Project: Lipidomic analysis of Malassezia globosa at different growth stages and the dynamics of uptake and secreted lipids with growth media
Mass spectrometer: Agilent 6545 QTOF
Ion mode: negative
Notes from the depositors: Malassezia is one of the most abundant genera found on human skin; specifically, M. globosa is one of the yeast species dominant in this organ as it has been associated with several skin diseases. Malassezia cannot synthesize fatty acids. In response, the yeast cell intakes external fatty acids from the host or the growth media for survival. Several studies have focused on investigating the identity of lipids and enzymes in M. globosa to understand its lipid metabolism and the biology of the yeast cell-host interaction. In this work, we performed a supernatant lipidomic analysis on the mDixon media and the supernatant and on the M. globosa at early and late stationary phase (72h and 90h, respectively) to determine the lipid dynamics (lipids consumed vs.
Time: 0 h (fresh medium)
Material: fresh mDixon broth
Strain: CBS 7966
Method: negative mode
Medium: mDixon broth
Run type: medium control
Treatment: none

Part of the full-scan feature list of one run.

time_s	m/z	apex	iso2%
1263	309.176	1.1e3	-
1264	133.009	1.8e3	-
1264	203.016	1.6e3	-
1264	415.311	1.1e3	-
1265	429.305	1.7e3	-
1265	514.326	2.8e3	-
1265	462.314	1.3e3	-
1265	1027.868	1.1e3	-
1266	207.010	1.4e3	-
1267	204.017	1.9e3	-
1267	104.000	1.3e3	-
1268	165.041	2.9e3	-
1268	415.321	2.1e3	-
1269	1453.336	1.7e3	-
1269	1567.331	1.5e3	-
1269	139.007	1.5e3	-
1269	128.999	1.1e3	-
1269	371.067	1.0e3	-
1270	313.079	2.3e3	-
1270	1569.331	1.9e3	55
1270	297.048	1.8e3	-
1270	825.630	1.3e3	-
1270	513.328	1.2e3	-
1270	223.029	2.7e3	-
1270	190.019	1.2e3	-
1271	149.008	1.2e3	-
1271	206.014	1.0e3	-
1271	104.997	1.9e3	-
1271	461.311	2.9e3	-
1272	102.005	1.2e3	-
1272	516.324	2.0e3	-
1272	312.174	1.5e3	-
1273	531.318	1.9e3	-
1273	490.316	1.3e3	-
1273	175.003	1.7e3	-
1273	170.832	1.3e3	-
1274	461.331	1.1e3	-
1274	128.002	9.7e2	-
1274	118.996	1.2e3	-
1275	142.924	1.1e3	-
1275	1455.342	1.2e3	-
1275	339.328	1.0e3	-
1275	218.032	9.7e2	-
1275	248.971	9.6e2	-
1276	532.319	1.2e3	-
1276	207.011	1.1e3	-
1277	1176.782	1.1e3	-
1278	841.732	1.5e3	-
1279	232.013	1.7e3	-
1279	157.013	1.4e3	-
1279	128.998	1.1e3	-
1279	186.007	2.5e3	-
1279	114.005	1.2e3	-
1280	472.316	1.6e3	-
1280	371.067	1.1e3	-
1280	260.007	1.1e3	-
1280	187.004	2.7e3	-
1280	204.001	2.0e3	-
1280	461.330	1.4e3	-
1280	458.313	2.4e3	-
1280	527.450	1.5e3	-
1280	413.309	1.5e3	-
1280	444.322	1.2e3	-
1281	223.029	2.7e3	-
1281	456.303	2.0e3	-
1281	291.051	1.6e3	-
1281	509.318	1.2e3	-
1281	446.320	1.2e3	-
1281	157.015	1.0e3	-
1281	134.894	1.7e3	-
1281	105.017	1.6e3	-
1281	453.291	1.5e3	-
1281	202.002	1.1e3	-
1281	218.053	2.0e3	-
1281	261.005	1.5e3	-
1281	313.219	1.4e3	-
1281	115.002	1.3e3	-
1282	290.055	1.8e3	-
1282	297.049	1.6e3	-
1282	274.060	1.2e3	-
1282	769.621	1.0e3	-
1282	501.362	1.3e3	-
1282	763.602	1.1e3	-
1282	191.000	1.9e3	-
1282	313.079	1.6e3	-
1282	428.271	1.3e3	-
1282	399.313	1.1e3	-
1283	418.326	1.5e3	-
1283	416.326	1.7e3	-
1283	487.364	1.4e3	-
1283	205.053	1.2e3	-
1283	104.021	1.1e3	-
1284	233.009	2.5e3	-
1284	145.049	2.0e3	-
1284	275.055	1.2e3	-
1284	144.052	1.0e3	-
1285	783.566	1.2e3	-
1286	841.733	1.3e3	-
1286	559.320	9.6e2	-
1287	415.320	1.5e3	-
1287	234.027	9.7e2	-
1289	157.014	1.1e3	-
1292	556.371	9.7e2	-
1293	415.316	1.6e3	-
1293	709.649	1.1e3	-
1294	248.970	1.0e3	-
1295	500.311	1.0e3	-
1296	429.303	1.5e3	-
1296	415.307	1.1e3	-
1298	265.148	1.2e3	-
1298	207.010	1.2e3	-
1299	486.355	1.0e3	-
1299	175.874	1.0e3	-
1300	128.998	1.8e3	-
1300	1837.430	9.9e2	66
1300	313.079	1.6e3	-
1300	461.331	1.0e3	-
1302	165.041	2.6e3	-
1302	429.304	1.4e3	-
1302	501.307	1.1e3	-
1302	490.315	1.1e3	-
1302	160.009	9.8e2	-
1303	769.621	1.0e3	-
1304	514.326	2.8e3	-
1304	982.990	1.4e3	-
1305	157.013	1.3e3	-
1305	104.021	1.2e3	-
1305	219.028	1.0e3	-
1305	516.324	1.8e3	-
1305	462.313	1.2e3	-
1306	147.009	1.6e3	-
1306	205.053	1.0e3	-
1307	1646.346	1.0e3	-
1307	1531.353	2.5e3	-
1307	517.321	1.7e3	-
1308	157.016	9.8e2	-
1308	1641.351	2.0e3	-
1308	825.630	1.3e3	-
1308	206.014	1.1e3	-
1308	218.927	1.0e3	-
1308	1532.353	1.4e3	-
1308	1645.347	1.3e3	-
1309	297.048	1.4e3	-
1309	218.929	1.3e3	-
1309	1527.355	1.7e3	-
1309	118.996	1.2e3	-
1310	146.012	1.2e3	-
1311	163.003	1.2e3	-
1311	513.328	1.1e3	-
1311	290.054	9.6e2	-
1313	531.318	2.0e3	-
1313	129.021	1.2e3	-
1314	162.007	1.0e3	-
1315	844.751	2.0e3	-
1315	202.019	1.4e3	-
1316	461.330	1.4e3	-
1316	157.016	1.2e3	-
1316	142.924	9.8e2	-
1317	340.204	9.6e2	-
1317	102.005	1.2e3	-
1317	218.031	1.2e3	-
1318	335.012	1.2e3	-
1319	143.901	2.2e3	-
1320	415.324	1.4e3	-
1320	132.868	1.7e3	-
1321	157.013	1.2e3	-
1321	414.312	1.4e3	-
1321	156.014	1.0e3	-
1322	418.325	2.0e3	-
1322	240.061	1.0e3	-
1322	453.290	1.9e3	-
1322	191.016	1.5e3	-
1322	294.182	1.0e3	-
1322	770.623	1.0e3	-
1322	115.001	1.7e3	-
1322	783.565	1.3e3	-
1323	416.325	2.4e3	-
1323	474.316	2.3e3	-
1323	105.017	2.3e3	-
1323	500.366	1.9e3	-
1323	191.001	1.6e3	-
1323	144.053	1.3e3	-
1323	1527.356	1.3e3	-
1323	186.007	2.8e3	-
1323	165.041	2.7e3	-
1323	187.003	2.6e3	-
1323	509.316	2.2e3	-
1323	415.318	1.8e3	-
1323	261.005	1.5e3	-
1323	1454.337	9.9e2	-
1323	218.053	2.8e3	-
1323	428.271	2.8e3	-
1323	529.464	1.8e3	-
1323	274.060	1.2e3	-
1323	713.623	1.1e3	-
1324	145.049	2.5e3	-
1324	313.079	2.3e3	-
1324	232.012	1.8e3	-
1324	1528.357	1.8e3	-
1324	313.218	1.1e3	-
1324	399.294	1.1e3	-
1324	202.002	9.6e2	-
1324	297.048	2.7e3	-
1324	527.449	2.2e3	-
1324	413.309	2.1e3	-
1324	843.747	1.9e3	-
1324	399.313	1.5e3	-
1324	607.461	1.3e3	-
1324	460.333	1.2e3	-
1324	114.005	1.1e3	-
1324	224.029	1.0e3	-
1324	291.051	2.4e3	-
1324	233.009	2.4e3	-
1324	431.301	1.6e3	-
1324	487.363	1.4e3	-
1324	201.056	1.1e3	-
1324	185.011	1.0e3	-
1325	415.309	1.8e3	-
1325	113.003	1.8e3	-
1325	461.329	1.8e3	-
1325	371.067	1.6e3	-
1325	104.021	1.6e3	-
1325	444.322	1.3e3	-
1325	813.601	1.2e3	-
1325	567.386	1.0e3	-
1325	412.312	1.1e3	-
1325	414.310	1.0e3	-
1325	225.027	1.0e3	-
1325	844.750	1.4e3	-
1326	260.008	1.2e3	-
1326	567.379	1.0e3	-
1326	219.029	9.6e2	-
1326	446.320	1.8e3	-
1326	275.056	1.3e3	-
1326	128.999	1.3e3	-
1326	128.002	1.3e3	-
1326	471.334	1.1e3	-
1326	132.013	1.1e3	-
1327	769.622	1.0e3	-
1328	305.048	1.1e3	-
1328	458.317	1.4e3	-
1328	284.268	1.0e3	-
1329	312.172	1.2e3	-
1329	149.008	1.0e3	-
1331	257.937	1.0e3	-
1331	415.312	1.4e3	-
1331	1056.726	1.1e3	-
1333	415.319	1.7e3	-
1336	128.999	1.5e3	-
1336	105.018	1.7e3	-
1336	248.971	1.0e3	-
1339	416.321	1.1e3	-
1340	143.901	1.8e3	-
1341	163.004	1.4e3	-
1341	118.996	1.2e3	-
1343	174.007	1.1e3	-
1343	157.011	1.2e3	-
1343	462.314	1.0e3	-
1343	371.068	9.9e2	-
1343	1601.374	1.8e3	-
1343	1715.369	1.5e3	-
1344	297.048	1.6e3	-
1344	175.874	1.3e3	-
1344	102.005	1.1e3	-
1344	298.049	9.9e2	-
1345	255.234	1.0e3	-
1346	340.205	1.3e3	-
1347	755.625	1.8e3	-
1347	968.005	2.4e3	-
1348	501.307	1.2e3	-
1348	139.007	1.5e3	-
1349	218.929	1.4e3	-
1349	203.016	1.3e3	-
1350	415.316	1.6e3	-
1350	415.308	1.6e3	-
1350	162.007	1.0e3	-
1350	297.155	1.1e3	-
1351	248.971	1.1e3	-
1352	825.630	1.0e3	-
1352	218.031	1.2e3	-
1352	490.317	1.2e3	-
1352	104.001	1.1e3	-
1352	118.001	9.8e2	-
1353	531.318	2.1e3	-
1353	514.326	2.6e3	-
1353	429.303	1.3e3	-
1354	415.321	2.0e3	-
1354	219.028	1.1e3	-
1354	116.928	1.5e3	-
1354	530.321	1.4e3	-
1354	532.319	1.0e3	-
1354	146.012	9.6e2	-
1358	112.007	1.5e3	-
1359	415.316	1.6e3	-
1359	160.008	9.9e2	-
1359	314.080	1.3e3	-
1360	429.303	1.4e3	-
1360	241.057	1.1e3	-
1360	399.294	9.9e2	-
1360	430.305	9.6e2	-
1360	186.007	2.5e3	-
1360	458.317	2.5e3	-
1360	240.061	1.4e3	-
1360	764.603	1.2e3	-
1360	134.894	2.1e3	-
1360	115.002	2.0e3	-
1360	431.300	1.3e3	-
1360	274.060	1.1e3	-
1360	247.061	1.1e3	-
1361	430.272	2.7e3	-
1361	529.464	2.0e3	-
1361	413.309	1.9e3	-
1361	1821.437	1.6e3	73
1361	444.322	1.5e3	-
1361	289.058	1.4e3	-
1361	475.313	9.9e2	-
1361	1718.371	9.9e2	-
1361	1603.374	2.4e3	71
1361	113.003	2.0e3	-
1361	500.365	1.7e3	-
1361	1529.355	1.4e3	-
1361	149.009	1.3e3	-
1361	471.333	1.1e3	-
1361	527.449	2.3e3	-
1361	191.000	2.3e3	-
1361	205.014	1.9e3	-
1361	203.000	1.6e3	-
1361	559.313	1.0e3	-
1361	1819.436	9.6e2	-
1362	453.290	1.8e3	-
1362	1601.374	1.7e3	-
1362	205.052	1.6e3	-
1362	144.052	1.4e3	-
1362	305.047	1.2e3	-
1362	1606.371	1.1e3	-
1362	755.534	1.0e3	-
1362	145.049	2.3e3	-
1362	371.262	1.0e3	-
1362	414.328	9.7e2	-
1362	1528.357	9.6e2	-
1362	187.003	2.5e3	-
1362	313.219	2.4e3	-
1362	371.067	1.6e3	-
1362	260.008	1.3e3	-
1362	165.001	9.6e2	-
1363	509.317	2.0e3	-
1363	415.307	2.0e3	-
1363	261.005	1.8e3	-
1363	275.057	1.5e3	-
1363	502.365	1.4e3	-
1363	134.865	1.4e3	-
1363	304.050	1.2e3	-
1363	545.350	9.9e2	-
1363	265.052	9.8e2	-
1363	418.326	1.7e3	-
1363	399.312	1.6e3	-
1363	713.623	1.5e3	-
1363	201.056	1.2e3	-
1363	232.013	2.0e3	-
1363	607.460	1.7e3	-
1363	104.021	1.2e3	-
1363	102.005	1.1e3	-
1363	204.017	1.1e3	-
1363	1530.352	1.0e3	-
1364	461.329	2.1e3	-
1364	202.002	1.1e3	-
1364	264.055	1.0e3	-
1364	487.362	2.0e3	-
1364	416.325	1.9e3	-
1364	114.005	1.1e3	-
1365	415.322	2.0e3	-
1365	415.307	1.9e3	-
1365	446.321	1.6e3	-
1365	412.313	1.3e3	-
1365	233.009	2.5e3	-
1365	175.003	1.6e3	-
1365	157.013	1.6e3	-
1366	995.879	1.6e3	-
1366	454.291	1.1e3	-
1367	462.313	1.4e3	-
1367	769.622	1.3e3	-
1367	139.007	1.5e3	-
1367	128.998	1.6e3	-
1367	414.312	1.3e3	-
1368	118.899	9.7e2	-
1368	161.005	9.8e2	-
1369	415.316	1.7e3	-
1369	147.008	1.8e3	-
1369	142.925	1.1e3	-
1369	415.308	1.6e3	-
1369	558.317	1.1e3	-
1370	573.310	9.9e2	-
1371	557.369	1.1e3	-
1371	203.017	1.1e3	-
1372	543.318	1.5e3	-
1376	1675.394	1.9e3	-
1376	1789.388	1.7e3	-
1377	297.048	1.4e3	-
1377	1681.391	1.1e3	-
1377	416.325	1.4e3	-
